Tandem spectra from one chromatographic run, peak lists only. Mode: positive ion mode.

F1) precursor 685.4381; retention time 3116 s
302.2068 1
616.5062 1
630.4038 1
669.5156 1
674.0206 1
683.2097 1
683.6919 1
685.4371 100

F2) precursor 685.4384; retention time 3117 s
615.5146 1
639.7639 1
656.4380 1
670.5165 1
682.3862 1
683.2588 1
683.4498 1
685.4356 100

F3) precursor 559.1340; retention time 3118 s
175.1383 5
240.9238 5
533.6145 6
541.4193 4
556.3823 4
559.1309 100

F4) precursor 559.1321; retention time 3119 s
150.1306 4
326.2931 3
330.8814 3
486.4207 2
524.8225 3
556.8935 4
557.3600 3
559.1276 100

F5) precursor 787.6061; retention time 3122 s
122.0955 10
124.9980 8
125.1100 3
130.1590 3
146.0009 5
146.9807 7
164.0081 7
184.0743 100
185.0772 17
186.0809 6
339.3005 3
490.8090 3
601.4974 3
603.5345 3
605.5378 4
627.5309 5
647.5114 5
649.5276 7
685.4391 5
734.5572 3
745.4854 4
755.4844 2
756.5539 3
762.8179 3
780.5325 3
782.6802 2
783.5729 14
784.5773 13
785.4730 3
785.5811 12
786.0015 5
787.6013 19

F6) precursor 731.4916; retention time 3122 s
124.9989 7
146.9816 11
184.0744 100
185.0728 15
375.2151 5
390.2854 5
495.2638 7
495.3232 6
551.3344 7
663.4500 13
665.5652 5
668.5361 6
669.5005 6
685.4832 9
686.4399 30
687.4488 30
688.4364 8
699.4719 5
727.5621 7
728.5141 17
729.5298 11

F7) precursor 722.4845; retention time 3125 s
137.0967 4
184.0838 4
365.2980 4
608.7227 4
663.7631 4
681.4850 4
684.2105 3
685.4324 100
686.4383 36
686.5667 3
703.4399 4

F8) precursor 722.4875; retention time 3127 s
164.0031 3
279.2707 3
361.2840 3
362.9282 4
374.2297 4
417.2406 5
583.5105 3
607.3697 3
681.4684 4
682.4870 3
685.4359 100
686.4379 35
687.4243 4
687.4696 3
703.4737 3
718.5804 2
720.4858 3
722.4857 12

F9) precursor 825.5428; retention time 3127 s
135.1029 7
146.9800 17
161.1087 19
164.1440 100
165.1529 20
184.0692 20
374.9185 8
552.5162 5
573.4775 8
574.5102 13
645.4996 10
685.4413 6
695.4700 5
697.4882 6
698.4674 11
698.5093 9
699.4769 6
728.5155 8
754.5957 5
755.5425 9
756.5578 12
785.3121 7
787.3296 15
821.5099 27
821.6647 8
822.0198 29
822.2778 8
822.5213 10
822.6499 23
823.0544 7
823.5196 8
823.5405 9
823.6661 16
823.7305 13
825.5361 10

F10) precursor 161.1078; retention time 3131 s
104.0564 17
131.0583 13
134.0970 86
135.1030 86
145.0749 23
146.0842 49
148.1100 35
149.1198 56
149.1456 22
161.1050 100

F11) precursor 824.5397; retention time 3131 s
146.9822 16
161.1086 19
162.1071 7
164.1434 100
165.1460 19
184.0766 13
551.5032 5
552.5170 9
574.5123 5
601.4982 9
645.4962 5
685.4514 8
697.4948 5
752.5996 5
754.5272 7
755.5303 7
756.5400 13
757.5399 7
785.3333 7
787.3372 15
820.5260 5
820.5973 10
821.5089 35
821.6566 31
822.0334 33
822.5208 19
822.6685 15
823.0260 12
824.5291 14

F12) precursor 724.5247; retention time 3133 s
146.9867 4
150.1327 3
184.0785 2
269.2271 3
279.2663 2
339.2917 2
520.2160 3
523.4678 4
544.5134 4
585.5411 3
586.5140 2
678.4374 4
680.4689 4
685.4370 100
686.4421 51
687.4414 16
689.6667 2
703.4297 3
722.4672 15
722.5498 9
722.9839 11
724.5328 11

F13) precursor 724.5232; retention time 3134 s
120.9682 3
146.9836 7
361.2732 2
523.4711 4
544.5097 3
545.4370 3
585.5538 3
587.5188 3
668.4872 3
685.4316 100
686.4398 57
687.4385 9
688.4258 3
722.4711 6
722.5112 7
722.5490 7
722.9858 9
724.5286 6

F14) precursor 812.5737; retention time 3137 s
135.1050 3
146.9795 4
150.1275 100
151.1312 12
152.1317 2
184.0727 17
185.0814 2
626.5127 2
627.5094 2
808.5780 5
809.5839 7
810.4809 2
810.5935 7

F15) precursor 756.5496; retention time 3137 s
124.9977 6
146.9816 31
184.0736 100
398.2629 8
478.3353 11
549.4811 10
551.5081 30
552.5181 9
553.5076 7
571.4720 6
572.4492 10
573.4614 9
573.4984 12
574.4954 6
685.4158 8
686.4363 7
687.4473 9
695.4854 11
697.5018 13
711.3451 7
711.3875 9
712.3842 10
722.4878 9
752.4845 7
753.5203 10
753.6328 10
754.5262 17
756.5446 65

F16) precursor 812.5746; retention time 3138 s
135.1031 4
146.9807 3
150.1274 100
151.1294 13
184.0720 13
604.5500 2
750.4788 2
808.5797 5
809.5917 6
810.5114 4
810.5947 8

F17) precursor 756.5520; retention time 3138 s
146.9803 32
184.0731 100
185.0757 12
197.0744 9
441.2461 9
478.3484 9
479.3577 8
549.4879 7
550.4935 6
551.4941 15
556.3906 8
571.4645 6
573.4738 10
685.4204 15
697.4754 9
698.5123 9
712.3709 10
722.4715 10
752.5089 6
753.3495 8
753.5482 6
754.5204 17
756.5428 85

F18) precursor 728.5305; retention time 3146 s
146.9832 11
184.0738 12
339.2865 4
340.2949 5
375.2192 5
523.4752 5
523.5254 5
544.4986 4
545.4582 6
585.5282 4
663.4554 4
670.4363 6
685.4352 100
686.3048 5
686.4429 76
687.4513 22
688.4114 8
704.4410 5
725.4392 4
725.5410 6
725.6888 4
725.9748 5
726.4777 5

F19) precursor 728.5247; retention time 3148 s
120.9683 7
146.9797 5
184.0727 8
184.1081 6
186.1423 5
226.9488 6
279.2575 5
585.5299 3
590.3029 6
668.4899 3
685.4351 100
686.4347 53
686.5482 7
687.4287 8
688.4472 10
689.4449 5
703.4205 5
724.5254 5
725.5147 7
726.5514 4
728.5243 12

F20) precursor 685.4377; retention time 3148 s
320.2333 2
473.2731 2
519.1821 1
683.3379 1
683.4318 2
683.7839 4
685.4382 100

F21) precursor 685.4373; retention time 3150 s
639.2200 2
672.7537 2
682.4915 1
683.8046 2
685.4336 100

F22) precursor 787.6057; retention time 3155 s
120.9709 3
122.1000 5
124.0854 3
125.0013 2
130.1624 3
146.9867 3
164.0005 6
184.0732 100
185.0752 13
186.0827 4
339.2862 4
445.2785 4
463.2400 4
578.5204 5
600.5129 4
606.5576 4
608.5051 3
647.4788 4
647.5194 3
649.5143 6
650.5076 3
651.5092 3
722.5609 6
723.4681 4
745.3515 3
747.4953 3
755.4979 5
755.9773 4
783.5771 13
784.5835 7
785.5101 4
785.5771 3
785.9991 3
787.6077 18

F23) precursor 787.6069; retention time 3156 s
104.0307 5
122.0922 10
123.1060 5
146.9866 4
164.0097 12
183.1715 5
184.0753 100
185.0775 7
186.0778 4
269.2405 8
339.2922 4
341.3095 6
430.9138 5
461.2641 4
463.2168 6
585.5297 5
604.5402 3
625.5373 4
628.5222 3
647.5010 4
649.5220 9
650.5171 6
651.5213 4
686.4404 3
722.5649 5
725.4977 3
755.5396 3
755.9696 3
756.5101 5
761.3335 5
783.5830 13
784.5784 18
785.4911 4
785.5381 7
785.6139 7
787.5978 23

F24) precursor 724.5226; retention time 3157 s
120.9624 3
146.9815 4
164.0020 4
175.1355 5
307.7528 6
544.4962 5
557.3574 5
585.4982 5
585.5363 8
586.5059 7
682.5282 4
685.4349 100
686.4418 44
687.4271 5
687.4547 11
700.8693 5
703.4423 4
721.5092 6
722.4877 6
722.5476 14
722.7993 4
722.9775 6

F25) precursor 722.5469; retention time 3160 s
361.2710 6
681.4801 6
682.4670 9
685.4367 100
685.5357 8
686.4424 36
703.4322 8
718.5183 5
719.5989 5
720.5715 5
722.5515 43

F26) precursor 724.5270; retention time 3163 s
120.9672 6
164.0094 5
184.0660 4
523.4527 4
544.5128 7
585.5232 7
681.4520 7
685.4297 100
686.4304 33
687.4434 16
722.4720 7
722.5470 11
722.9683 7
724.5247 10

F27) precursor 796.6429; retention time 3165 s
96.0052 8
121.0983 12
130.1557 11
133.1110 8
136.1117 100
136.1491 8
137.1148 18
146.9835 10
155.0158 8
175.1273 8
184.0728 83
494.4160 8
516.4204 8
517.4033 8
545.4628 7
545.5074 10
578.5491 8
592.5186 9
622.4876 9
652.5223 8
669.4447 9
727.5529 8
728.5124 8
751.5281 9
753.3418 11
755.3706 10
764.2755 8
764.5139 9
779.7705 8
782.5629 11
792.5634 10
793.5032 10
793.5647 10
794.5405 19
795.0164 13
796.6545 28

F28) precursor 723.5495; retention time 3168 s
136.1147 6
146.9828 10
184.0808 11
586.5131 5
685.4309 100
686.4353 58
687.4269 13
720.7249 7
721.4611 5
723.5436 20

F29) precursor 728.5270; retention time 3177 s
146.9850 9
184.0730 26
185.0791 5
279.2572 8
322.2167 8
524.4553 6
544.5007 8
545.4471 10
545.5027 9
664.4555 7
685.4373 100
686.4355 72
687.4372 24
708.4633 7
724.5355 7
726.4487 5
726.5323 15
728.5337 15

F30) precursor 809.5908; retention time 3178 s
78.1124 5
135.1084 8
146.9816 28
147.9855 4
150.1277 100
151.1303 9
167.9825 3
184.0720 17
469.3038 4
603.5419 13
603.5946 9
606.5472 5
625.5129 13
626.5461 9
627.5255 4
628.5261 6
673.5214 4
743.6370 4
747.8148 6
749.4908 10
749.5300 7
777.4860 6
777.9933 7
789.0408 6
793.8061 5
805.5499 8
806.5657 17
807.5457 4
809.5873 29

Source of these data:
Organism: Homo sapiens
Acquired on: maXis
Study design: Metabolomics of human cystic fibrosis lung tissue samples analysed by mass spectrometry.
Material: lung tissue
Clinical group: cystic fibrosis
Method: maXis instrument
Project: CysticFibrosis LungTissue
